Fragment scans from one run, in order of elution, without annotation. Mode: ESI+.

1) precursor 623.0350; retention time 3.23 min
244.1277/36|329.9652/42|331.9558/85|341.1819/41|351.9595/54|353.9518/50|393.9671/197|413.9760/90|415.9722/147|455.9881/182|457.9873/46|475.9947/151|477.9883/406|478.9903/44|540.0061/978|541.0076/135|558.0163/322|623.0315/999

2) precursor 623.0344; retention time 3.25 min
289.9470/41|291.9395/37|331.9565/82|351.9594/58|373.9597/53|393.9704/151|413.9781/114|415.9720/100|455.9849/131|457.9822/68|475.9924/192|477.9874/357|478.9872/53|540.0067/957|541.0071/115|558.0163/307|559.0226/56|623.0318/999

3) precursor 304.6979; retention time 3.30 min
82.0644/41|86.0961/44|89.0589/152|100.0210/327|110.0723/70|121.0362/53|133.0867/165|134.0733/39|136.0771/43|136.0937/69|137.0968/51|146.0262/999|147.0285/76|147.0519/80|148.0222/61|156.1055/48|165.0928/53|175.0957/41|183.1003/61|221.1108/44|246.1249/41|251.1502/48|259.1270/54|264.0998/47

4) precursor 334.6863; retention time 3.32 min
86.0964/100|87.0542/32|115.0489/37|115.0853/37|125.0713/149|138.0927/47|139.0877/77|141.1022/182|142.0841/34|155.1145/36|156.1026/473|166.0859/70|167.0822/392|168.0833/49|183.1126/87|183.1496/119|184.1068/381|185.1085/46|195.0767/242|196.0777/33|201.1234/999|202.1255/83|212.1023/466|213.1102/56|229.1189/73|229.1540/310|230.1580/63|239.1376/125|263.1376/54|264.1348/71|267.1348/38|309.1449/156|310.1431/49

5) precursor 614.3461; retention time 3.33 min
89.0602/32|110.0710/45|116.0740/27|127.0840/29|129.1028/51|149.0863/26|167.0838/26|169.0948/34|172.1105/26|183.1416/29|208.1214/26|212.1395/39|213.0882/34|215.1390/53|217.1335/52|227.1596/28|229.1555/75|230.1149/32|242.1488/25|245.1345/38|259.1138/33|263.1085/32|263.1402/55|267.1681/28|270.1689/33|283.1492/28|298.1119/26|326.2002/36|336.2035/31|341.2255/29|359.1597/30|369.2095/26|373.1349/26|474.1915/25|502.7145/27|614.3425/999

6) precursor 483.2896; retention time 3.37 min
86.0979/42|126.0909/48|129.1027/43|155.0790/39|183.1493/193|195.1133/47|199.1084/37|211.1447/140|215.1390/999|216.1405/111|230.1126/41|308.1945/72|316.1895/36|393.2846/39|409.2401/79|421.2796/46|422.2527/37|426.2739/30|440.2485/50

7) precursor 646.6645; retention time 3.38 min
86.0970/267|116.0734/105|120.0812/240|183.1484/144|195.1120/394|199.1096/142|201.1209/103|211.1462/126|212.1413/125|217.0795/142|217.1350/180|226.1115/116|230.1132/999|244.1292/244|245.1287/270|256.1382/101|266.1287/133|278.1484/105|323.1714/410|331.1576/154|332.1565/132|340.1342/202|343.1964/430|363.1815/123|395.2296/128|411.1837/153|425.2250/189|426.2147/121|428.2115/908|429.2157/152|447.2170/144|453.2202/131|471.2308/161|628.2935/116|644.0327/169|644.3044/207

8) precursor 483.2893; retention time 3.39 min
86.0964/53|126.0539/31|167.0797/36|169.1343/59|183.1481/141|197.1302/38|199.1114/33|211.1431/208|212.1008/39|212.1512/40|215.1389/999|216.1418/53|217.1403/33|229.1548/46|244.1300/38|294.1803/33|308.1958/108|312.1877/57|316.1837/39|391.2324/35|409.2458/44|410.2442/34|421.2768/67|440.2487/30

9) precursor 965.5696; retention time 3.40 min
101.0677/44|189.0785/41|203.1362/45|215.1396/35|230.1161/170|231.1151/72|235.1336/47|244.1306/47|266.1155/47|266.1377/47|271.1381/39|347.1164/36|360.1844/47|421.2912/78|428.2096/78|439.2906/127|522.3290/90|527.2877/41|638.3480/36|648.2941/47|650.3984/68|651.3843/69|723.4229/53|733.4036/36|751.4416/220|752.3765/42|752.4310/107|753.4257/41|755.4229/41|756.4219/39|765.3817/41|820.8251/36|884.2314/41|888.6899/36|913.4219/39|965.5682/999

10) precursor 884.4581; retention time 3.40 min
70.0295/47|212.0997/65|226.1148/57|229.1550/57|230.1126/259|230.1668/75|240.1385/47|244.1293/98|245.1213/66|283.0924/50|288.1929/58|314.1391/53|314.1755/68|326.2070/105|329.1836/51|340.1404/65|357.2051/58|369.1668/72|472.2395/51|482.2602/84|484.2630/53|516.2868/258|517.2852/86|522.2695/52|553.3324/47|597.2781/83|634.3573/72|645.2908/51|682.3545/47|688.8282/60|710.3575/355|711.3510/116|767.3778/58|862.2541/47|882.3505/62|884.4600/999

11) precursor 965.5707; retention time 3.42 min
126.0522/47|183.1485/47|211.1428/92|215.1340/76|229.1519/111|230.1153/93|244.1297/88|253.1140/68|280.1704/61|308.1991/129|312.1883/66|326.2077/90|329.1808/51|344.2076/48|426.2505/58|439.2927/88|440.2859/51|522.3315/81|545.2958/114|581.3495/46|595.3311/66|632.3792/57|633.3772/47|643.3330/80|650.3777/110|707.3726/47|721.3533/51|731.3611/50|733.3994/50|751.4346/278|752.4286/57|850.3233/45|902.9852/50|917.0408/47|963.5059/77|965.5667/999

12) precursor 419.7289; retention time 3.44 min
116.0703/35|120.0807/38|126.0543/42|129.1024/41|133.0599/129|138.1272/48|155.0823/493|156.0840/75|183.1483/411|213.0867/269|217.1339/266|218.1327/36|224.1393/35|230.1138/999|231.1146/139|240.1686/203|245.1276/258|246.1276/41|252.1345/359|285.1924/34|302.1497/46|337.2218/502|338.2261/123|342.1779/50|365.2189/235|371.2115/42|399.2002/92|400.1870/52

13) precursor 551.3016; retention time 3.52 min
155.0832/35|183.1134/80|186.1246/34|195.1146/53|200.1394/277|201.1214/49|215.1382/266|216.1435/35|217.1267/32|228.1348/183|229.1246/38|229.1531/129|247.1129/189|248.1099/56|325.1931/37|326.1647/45|326.2067/999|327.2095/99

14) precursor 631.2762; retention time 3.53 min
115.0871/39|127.0887/36|130.0480/70|147.0747/101|155.0805/101|169.1345/60|183.0886/170|183.1484/135|184.0752/257|185.0789/55|188.0684/37|199.1112/55|211.1460/84|213.0863/47|215.1383/44|217.1364/49|226.1157/42|227.1004/44|229.0979/999|229.1524/83|230.1005/170|240.0949/39|241.0816/168|242.0878/39|244.1319/76|245.1226/42|255.1469/58|258.1112/196|259.1065/83|263.1395/39|276.1229/78|328.1619/35|330.2007/104|485.2045/63|571.2726/46|629.2901/39

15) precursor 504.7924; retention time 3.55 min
101.0695/46|133.0605/60|136.0766/44|169.1319/50|197.1289/75|198.1277/34|213.0871/174|215.1399/92|216.1428/37|226.1168/136|229.1537/48|230.1134/999|231.1146/64|243.1355/32|325.1857/86|339.2060/91|438.2672/51|468.2448/156

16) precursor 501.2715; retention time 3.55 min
104.0548/40|127.0874/142|133.0607/63|136.0750/491|141.1024/45|155.0806/320|169.1335/198|181.0960/139|183.1508/75|195.1158/77|197.1286/259|198.1250/63|213.0872/111|215.1385/999|216.1431/206|217.1426/64|226.1199/85|227.1013/53|229.0959/47|229.1560/41|230.1123/948|243.1349/63|254.1489/89|255.1389/52|258.1058/106|272.1593/458|275.1021/98|280.1678/105|292.1266/234|293.1286/52|325.1858/53|339.2003/91|367.2399/100|421.1689/180|438.2740/55|468.2398/142

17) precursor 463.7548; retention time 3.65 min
84.0442/98|86.0945/36|101.0676/61|102.0547/33|120.0809/61|126.0551/81|132.1007/31|148.0624/75|169.1340/53|173.1252/40|181.0996/80|195.1104/81|197.1277/278|209.0916/93|217.1310/112|227.1004/70|229.1023/32|229.1513/40|233.1689/59|242.1536/75|245.1133/999|246.1118/135|247.1145/53|314.1906/52|315.1509/33|342.1835/157|343.1807/32|355.1619/55|358.2190/98|360.2077/33|375.2458/32|413.2520/67|427.2716/47|441.2482/80|455.2661/177|456.2668/37

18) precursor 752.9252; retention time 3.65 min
215.1380/999|216.1421/148|226.1161/76|230.1142/106|245.1227/39|263.1371/102|298.1741/45|316.1863/180|326.2027/51|331.1647/49|340.1623/106|344.1837/103|357.1879/40|392.1862/62|425.2453/54|428.2123/38|440.2385/39|453.2447/237|454.2453/77|489.2299/253|490.2367/49|540.2692/90|545.2872/112|588.3038/114|594.3251/39|625.3751/46|635.3522/230|636.3451/145|637.3413/71|638.3540/115|639.3535/73|653.3628/874|654.3611/263|655.3594/56|750.4307/38|751.3610/573

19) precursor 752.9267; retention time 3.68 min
215.1391/999|216.1411/86|217.1422/52|226.1205/34|229.1537/32|230.1133/108|244.1301/35|263.1339/31|316.1857/173|326.1678/34|331.1595/32|340.1610/70|341.1640/36|344.1795/66|360.1836/31|425.2544/43|426.2324/37|453.2421/176|454.2465/42|489.2301/98|522.2699/76|540.2751/70|541.2852/37|545.2941/44|588.2964/70|625.3644/47|635.3476/143|636.3427/153|637.3582/43|638.3514/114|639.3550/31|653.3613/712|654.3633/280|655.3716/44|689.4299/51|751.3665/201

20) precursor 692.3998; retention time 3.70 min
86.0968/111|155.0822/181|169.1320/97|183.1513/57|209.0932/142|211.1429/68|215.1388/999|216.1414/112|223.1532/164|229.1540/535|230.1589/76|244.1296/390|245.1310/85|251.1526/177|252.1516/70|254.1487/59|255.1685/77|261.1227/60|263.1049/68|272.1610/531|273.1620/71|280.1639/193|308.1595/83|352.2243/57|380.1596/56|385.2460/96|393.2476/261|421.2466/152|422.2461/90|439.2943/106|461.2889/72|462.2912/59|478.2685/263|479.2629/107|638.3196/91|689.4426/81

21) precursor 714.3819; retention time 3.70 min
110.0791/23|116.0760/28|136.0771/29|155.0872/37|156.0726/21|183.1541/32|197.1275/40|207.1101/30|211.1071/24|211.1423/26|213.1267/27|227.0650/22|227.1021/26|229.1559/44|230.1143/34|233.0978/22|244.1335/58|261.1245/21|272.1569/30|273.1563/25|284.1222/23|296.1588/31|302.1521/26|326.2088/45|357.1812/33|407.2256/32|439.1939/23|489.2730/31|493.2690/22|615.3127/209|616.3270/25|617.3110/36|705.8313/26|711.4088/27|711.8598/24|714.3797/999

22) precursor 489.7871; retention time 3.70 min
116.0730/128|120.0815/79|126.0548/111|127.0839/50|134.0733/56|173.1274/315|174.1306/139|181.1348/51|183.1478/64|198.1203/78|200.1333/55|201.1240/138|211.1502/59|213.1231/166|215.0810/84|215.1374/82|226.1196/255|229.1545/999|230.1196/77|230.1662/62|243.1063/116|245.1251/65|303.1412/61|326.2077/692|327.2172/119|340.1603/327|341.1728/85|357.1909/94|369.1636/52|376.1770/99|425.2475/84|436.2424/51|437.2176/112|453.2486/413|454.2494/83|473.2424/62

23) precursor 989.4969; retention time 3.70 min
116.0722/30|184.1085/54|186.1247/43|212.1022/104|229.1555/268|244.1269/31|297.1841/32|298.1417/34|304.1047/39|326.2118/33|343.1967/62|419.1496/51|423.2316/33|428.2089/75|429.2152/32|437.1677/70|440.2496/999|441.2495/220|442.2516/35|522.2661/32|527.2484/30|530.2943/112|550.2473/172|551.2701/58|552.2791/32|600.9394/33|607.3047/34|618.2842/67|647.3104/58|761.3441/82|774.4086/32|973.4886/42|989.5065/245

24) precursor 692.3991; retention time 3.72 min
86.0997/85|127.0850/117|155.0843/211|169.1320/138|185.1585/83|197.1325/79|209.0984/156|211.1459/121|212.1409/79|213.1266/112|214.1225/83|215.1399/856|216.1423/107|217.1168/98|217.1335/99|223.1551/286|229.1533/999|230.1566/159|244.1283/688|245.1311/102|251.1522/251|255.1670/126|263.0988/68|272.1594/420|280.1651/298|308.1644/105|385.2495/146|393.2501/179|394.2516/101|395.2571/80|421.2448/85|439.2834/82|440.2506/95|478.2700/261|689.4332/134|690.4283/105

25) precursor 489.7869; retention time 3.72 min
100.0220/47|116.0695/215|120.0801/49|133.0862/185|143.1174/60|169.1288/44|173.1286/500|174.1299/64|177.1102/142|185.1597/58|198.1268/94|199.1479/52|201.1034/46|201.1252/187|203.1035/68|206.0924/98|213.1267/52|215.1415/58|226.1212/175|227.1197/44|229.1535/999|230.1185/66|230.1579/239|233.1613/73|323.1276/68|326.2054/496|327.2110/111|340.1567/374|341.1646/60|342.1345/51|376.1697/87|425.2522/109|437.2158/44|453.2487/243|454.2474/89|457.2917/49

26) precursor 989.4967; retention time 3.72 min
186.1212/87|212.1021/112|214.0876/60|215.1365/83|229.0905/64|229.1534/281|230.1141/140|230.1617/132|244.1296/124|326.1310/62|341.1547/74|423.2304/68|428.2268/57|437.1667/103|440.2513/999|441.2528/269|442.2513/87|466.2121/65|472.2041/73|505.1914/65|523.2736/119|530.3001/183|531.2942/112|536.2557/80|549.3288/62|550.2412/145|603.2878/56|618.2916/164|761.3411/93|934.4264/83|958.5211/57|972.4942/74|978.5424/71|985.5300/80|986.1149/58|989.4833/465

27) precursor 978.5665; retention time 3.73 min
213.1219/106|215.1386/119|226.1224/104|229.1558/205|230.1145/175|244.1297/83|276.1234/87|312.1963/75|326.2075/999|327.2088/210|340.1570/68|399.2011/78|415.2215/161|416.2201/107|428.2132/118|439.2880/104|453.2414/278|454.2401/76|530.3005/122|540.2797/150|588.3015/78|600.4188/67|622.2687/84|625.3646/74|635.3528/153|636.3436/120|650.2787/117|651.2799/82|653.3613/666|654.3731/249|655.3594/74|778.4500/170|970.6523/75|975.4846/286|976.4893/164|978.5575/537

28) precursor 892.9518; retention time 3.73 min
212.1412/49|215.1395/87|230.1150/118|244.1300/47|302.1582/42|323.1722/48|341.1840/46|342.1838/44|361.2032/42|399.1244/38|428.2156/999|429.2268/153|484.2891/39|530.2975/125|531.2859/69|531.3190/129|545.2893/42|575.2947/65|576.2962/42|620.3268/55|623.0070/50|730.3418/41|775.3736/46

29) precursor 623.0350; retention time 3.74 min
136.0732/46|217.1332/345|218.1362/56|229.1554/90|235.1437/51|245.1278/283|246.1310/40|263.1396/131|289.9428/41|329.9571/38|331.9498/81|351.9595/48|353.9591/36|360.1918/108|373.9630/35|383.2256/53|393.9720/148|413.9785/96|415.9741/105|455.9884/145|457.9833/45|475.9919/170|477.9863/295|478.9851/39|540.0047/764|541.0071/97|558.0168/281|623.0304/999

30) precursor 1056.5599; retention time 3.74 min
229.1536/66|230.1176/115|230.1523/56|242.1470/68|244.1223/61|284.1227/120|285.1253/58|327.2028/59|397.2043/131|398.2139/225|429.2244/81|485.1879/58|496.2759/131|497.2374/88|508.2627/67|530.2964/628|531.3141/90|555.3276/57|610.3257/227|611.3104/76|625.3104/146|626.2814/55|626.3243/108|651.3458/56|709.3814/82|710.3851/157|713.3572/60|829.3832/64|838.4367/64|843.4622/564|844.4532/533|845.4695/87|864.5142/55|976.4578/58|1038.5170/55|1056.5505/999

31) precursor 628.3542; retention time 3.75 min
120.0812/51|127.0867/53|155.0813/276|169.1354/37|183.1483/108|186.1161/30|211.1413/49|213.0878/35|215.1395/41|217.1342/252|229.1549/999|230.1145/77|230.1571/78|240.1680/35|245.1295/140|246.1305/48|252.1325/33|256.1277/52|270.1438/61|280.1656/30|286.1761/479|287.1775/76|302.1465/32|337.2224/107|338.2261/35|365.2174/52|383.2269/760|384.2306/196|385.2444/40|397.2060/35|399.2014/47|530.2982/73|628.3508/123

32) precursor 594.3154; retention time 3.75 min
148.0603/109|148.0783/100|183.1503/71|195.1060/78|209.0916/106|211.1427/93|212.1052/111|213.1243/196|215.1370/175|227.1052/83|229.1524/100|230.1102/77|235.1394/94|244.1259/186|245.1140/999|246.1145/223|247.1227/62|289.1546/59|295.1148/67|308.1636/110|317.1393/138|318.1298/133|319.1318/58|319.6754/58|325.1754/69|326.2061/175|328.6814/63|337.2172/71|342.1832/142|355.1584/90|362.2095/75|444.2158/61|454.0940/63|454.2497/81|455.2686/160|583.3226/235

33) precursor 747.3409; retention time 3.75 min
116.0764/70|147.1151/63|183.1498/57|200.1384/122|201.1358/64|213.1236/999|214.1268/97|215.1376/149|216.1416/62|217.1249/83|225.0834/61|226.1519/58|228.0840/64|229.1152/70|229.1545/72|230.1121/132|230.1648/82|244.1320/234|244.1636/624|245.1129/147|245.1720/66|312.1911/60|327.2074/65|341.1698/107|357.1152/214|358.1132/70|379.2290/72|428.2087/93|429.2288/80|446.1991/78|455.2613/67|541.3016/67|633.8588/83|684.5525/62|745.3844/70|747.3402/608

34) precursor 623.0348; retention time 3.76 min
125.9919/36|217.1343/158|229.1554/71|245.1286/117|263.1389/55|286.1741/37|289.9427/55|331.9539/56|349.9602/35|351.9611/56|353.9560/44|360.1857/49|391.9758/36|393.9690/191|413.9763/106|415.9723/154|455.9873/196|457.9835/59|475.9919/202|477.9884/330|540.0048/999|541.0110/114|558.0167/326|559.0244/55|623.0321/953

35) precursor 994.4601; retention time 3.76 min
229.1533/61|230.1157/100|233.1257/89|245.1091/57|261.1223/383|262.1265/70|279.1280/48|341.1099/42|344.1385/35|358.1331/82|359.1266/55|376.1864/999|377.1909/245|443.1595/37|459.2081/42|471.1529/48|488.1890/43|489.2701/88|490.2744/84|505.1965/59|506.1873/177|507.1935/44|522.2739/38|590.3052/35|591.2798/100|601.2560/72|618.2871/202|619.2717/506|620.2717/210|621.2867/34|636.3315/53|861.3724/32|878.4021/93|879.3975/244|880.4009/49|994.4550/249

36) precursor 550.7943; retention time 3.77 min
133.0618/46|136.0754/126|183.1484/50|213.0856/116|217.1322/62|230.1135/999|231.1166/127|235.1439/103|236.1473/39|245.1295/86|252.1374/59|263.1380/120|337.2233/161|365.2185/213|366.2212/89|399.2046/33

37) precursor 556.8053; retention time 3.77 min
101.0703/75|110.0704/42|116.0677/62|136.0751/91|183.1523/118|186.1187/48|195.1094/59|196.1519/52|199.0655/61|199.1103/67|199.1450/67|201.1189/57|211.0890/47|213.0878/102|215.1389/133|227.0993/163|229.1527/63|230.1142/999|231.1126/52|235.1471/110|245.1320/130|246.1280/48|252.1391/47|263.1393/111|286.1964/46|302.1336/49|332.1444/294|337.2231/101|338.2241/52|341.1920/48|342.1831/75|360.1895/175|365.2115/198|366.2268/74|399.2050/52|455.2652/80

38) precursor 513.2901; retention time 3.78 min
120.0803/42|171.1494/240|195.1119/40|199.1065/32|199.1445/105|217.1337/51|227.1025/54|245.1137/999|246.1147/98|342.1826/153|358.2125/47|427.2699/88|455.2630/167|456.2698/64|472.2895/79|486.2725/51

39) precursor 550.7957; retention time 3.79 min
133.0612/35|136.0767/123|155.0822/55|183.1492/71|213.0881/115|217.1353/82|230.1136/999|231.1173/139|235.1441/178|236.1482/30|245.1291/88|252.1354/55|263.1383/103|269.1602/31|337.2232/211|338.2241/34|360.1882/39|365.2187/209|366.2229/73|399.2017/41

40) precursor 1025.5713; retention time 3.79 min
245.1145/33|342.1823/24|355.1577/25|373.1720/66|374.1787/27|455.2666/41|583.3253/120|584.3252/38|653.3989/65|654.4009/37|781.4625/367|782.4594/175|783.4736/38|827.4284/662|828.4337/282|829.4354/95|1025.5653/999

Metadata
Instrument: maXis
Sample: treatment: Glycocholic acid; setting: bioreactor; time: 24 h
Dataset: Bile Acid Bioreactor Samples
Repository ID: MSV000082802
